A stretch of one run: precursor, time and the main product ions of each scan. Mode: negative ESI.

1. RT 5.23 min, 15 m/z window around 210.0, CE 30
peaks = [(116.927,219),(142.924,484),(144.008,590),(160.935,152),(178.910,255),(180.965,999),(182.963,153),(197.991,318),(204.029,174),(207.011,211)]

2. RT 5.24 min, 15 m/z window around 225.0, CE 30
peaks = [(142.923,139),(167.143,828),(168.146,105),(180.965,108),(194.980,89),(196.942,152),(211.133,999),(212.137,111),(218.031,111),(219.027,134)]

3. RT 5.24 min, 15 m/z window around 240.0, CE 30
peaks = [(59.012,176),(87.007,180),(103.000,204),(116.927,145),(118.965,217),(142.924,154),(146.960,999),(174.955,684),(181.159,182),(225.148,175)]

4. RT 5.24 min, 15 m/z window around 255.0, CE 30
peaks = [(57.033,120),(115.919,208),(116.927,119),(129.019,141),(130.016,500),(131.012,458),(218.030,147),(251.126,246),(255.197,232),(255.233,999)]

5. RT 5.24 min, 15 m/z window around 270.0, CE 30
peaks = [(96.959,186),(107.049,81),(121.028,598),(127.111,565),(131.012,108),(134.036,999),(147.008,89),(233.155,86),(265.147,104),(269.212,125)]

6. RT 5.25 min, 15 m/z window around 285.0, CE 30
peaks = [(130.982,470),(134.036,193),(135.039,197),(146.960,999),(158.978,190),(174.955,625),(283.228,330),(283.264,887),(284.267,198),(285.040,329)]

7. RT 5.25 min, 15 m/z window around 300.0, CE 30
peaks = [(96.959,66),(118.965,147),(136.931,102),(146.960,999),(164.926,86),(174.955,703),(183.011,215),(196.943,72),(297.153,250),(297.243,241)]

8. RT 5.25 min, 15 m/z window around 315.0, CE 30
peaks = [(57.033,67),(146.960,101),(174.955,97),(183.011,675),(184.016,69),(311.168,999),(311.259,115),(312.171,192),(313.168,74),(313.275,91)]

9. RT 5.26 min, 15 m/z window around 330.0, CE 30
peaks = [(57.033,49),(87.007,44),(97.064,45),(183.011,691),(184.015,110),(309.242,59),(325.184,999),(326.187,235),(327.182,92),(327.254,52)]

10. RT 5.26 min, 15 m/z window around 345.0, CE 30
peaks = [(87.007,125),(96.959,94),(127.112,89),(134.036,155),(146.959,94),(180.965,175),(183.011,941),(184.016,115),(339.200,999),(340.203,237)]

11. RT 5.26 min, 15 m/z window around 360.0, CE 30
peaks = [(57.033,265),(87.008,353),(134.036,999),(146.960,442),(149.060,470),(174.955,324),(196.942,908),(224.938,511),(264.900,472),(326.900,454)]

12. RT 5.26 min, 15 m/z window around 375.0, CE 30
peaks = [(57.033,196),(59.012,249),(146.960,999),(174.955,849),(196.943,281),(210.071,448),(236.906,298),(264.902,393),(311.168,484),(326.903,188)]

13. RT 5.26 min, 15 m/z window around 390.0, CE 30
peaks = [(57.033,716),(87.007,601),(96.959,322),(115.920,427),(130.983,330),(146.960,320),(183.011,433),(264.902,369),(325.185,999),(371.245,425)]

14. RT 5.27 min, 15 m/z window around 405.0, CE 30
peaks = [(57.033,466),(59.013,257),(80.964,287),(87.007,363),(91.762,331),(97.064,320),(118.965,280),(146.960,999),(259.087,612),(389.255,408)]

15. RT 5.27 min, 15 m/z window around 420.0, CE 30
peaks = [(87.007,516),(99.924,573),(146.960,999),(148.955,521),(160.976,427),(174.955,875),(264.900,418),(280.896,441),(326.901,726),(381.111,428)]

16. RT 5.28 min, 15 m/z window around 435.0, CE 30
peaks = [(57.033,209),(59.012,129),(71.012,90),(87.007,119),(97.065,109),(146.960,999),(174.955,683),(196.943,178),(264.902,139),(304.913,191)]

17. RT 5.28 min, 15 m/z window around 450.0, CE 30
peaks = [(83.755,474),(87.007,765),(97.065,678),(146.960,999),(174.955,619),(196.944,622),(264.902,556),(308.889,595),(325.184,963),(326.904,482)]

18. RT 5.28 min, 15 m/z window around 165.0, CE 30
peaks = [(68.994,999),(102.987,107),(116.927,541),(118.965,75),(130.982,114),(132.980,80),(136.931,222),(138.928,70),(142.924,78),(163.839,81)]

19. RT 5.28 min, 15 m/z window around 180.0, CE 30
peaks = [(116.927,56),(118.965,599),(125.096,23),(146.960,999),(147.963,27),(150.953,21),(154.946,60),(168.962,24),(174.955,74),(177.018,65)]

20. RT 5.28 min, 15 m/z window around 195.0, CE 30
peaks = [(58.993,661),(61.987,650),(99.924,323),(115.919,229),(139.112,999),(155.107,224),(168.962,643),(170.936,201),(183.101,318),(194.905,269)]

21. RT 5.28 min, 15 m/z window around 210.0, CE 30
peaks = [(116.927,218),(142.924,510),(144.008,667),(178.909,301),(180.965,999),(181.965,189),(182.962,204),(197.991,429),(204.030,181),(207.012,247)]

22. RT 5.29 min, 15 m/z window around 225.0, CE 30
peaks = [(142.923,129),(167.143,913),(168.147,98),(180.965,76),(194.981,98),(196.943,144),(211.133,999),(212.137,151),(218.030,117),(219.027,150)]

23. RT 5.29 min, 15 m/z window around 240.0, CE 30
peaks = [(59.012,143),(87.007,184),(103.000,184),(118.965,193),(146.960,999),(174.955,599),(181.159,158),(196.942,198),(210.959,94),(225.149,150)]

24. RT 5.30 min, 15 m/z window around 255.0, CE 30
peaks = [(87.007,108),(115.919,174),(116.927,99),(129.020,92),(130.016,477),(131.012,350),(218.030,100),(251.126,214),(255.197,225),(255.232,999)]

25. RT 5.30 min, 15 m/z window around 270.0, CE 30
peaks = [(59.012,62),(96.959,196),(121.028,500),(127.112,597),(131.012,118),(134.036,999),(147.007,117),(233.155,74),(265.147,123),(269.212,143)]

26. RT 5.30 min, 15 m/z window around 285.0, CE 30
peaks = [(118.965,258),(120.961,251),(130.982,452),(132.980,233),(146.960,999),(148.955,273),(174.955,590),(283.264,997),(285.040,243),(285.244,219)]

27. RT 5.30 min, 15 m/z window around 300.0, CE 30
peaks = [(96.959,79),(118.965,170),(136.932,103),(146.960,999),(164.925,88),(174.955,829),(183.011,184),(297.152,359),(297.242,344),(298.247,72)]

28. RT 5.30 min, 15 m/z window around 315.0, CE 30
peaks = [(96.958,48),(146.960,129),(174.955,98),(183.011,591),(184.017,94),(311.168,999),(311.259,75),(312.172,208),(313.169,50),(313.274,68)]

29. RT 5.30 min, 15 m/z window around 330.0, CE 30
peaks = [(57.033,51),(59.012,39),(87.007,51),(183.011,574),(184.017,81),(309.243,39),(325.184,999),(326.187,200),(327.181,58),(327.254,56)]

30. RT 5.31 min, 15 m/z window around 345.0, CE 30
peaks = [(57.033,160),(87.007,156),(134.036,130),(180.965,179),(183.011,904),(184.015,118),(277.144,122),(310.922,122),(339.199,999),(340.203,238)]

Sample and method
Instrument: Thermo Q Exactive Orbitrap
Preparation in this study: His6-tagged bait purified on Ni-NTA magnetic beads, size-exclusion cleanup, ligands released in 80% methanol; C18 reversed-phase LC, Q Exactive Orbitrap, positive and negative full MS 50-1000 m/z at 70,000 resolution.
Material: small molecule standard mixes
Run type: standard
Method: negative ion mode, C18 reversed phase
Sample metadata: pulldowngroup: standards; chromatography: Reversed phase; Thermo Hypersil GOLD aQ C18 (100 x 2.1mm,1.9um)
Data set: The native small molecule interaction landscape of transcription factors and essential enzymes in E. coli
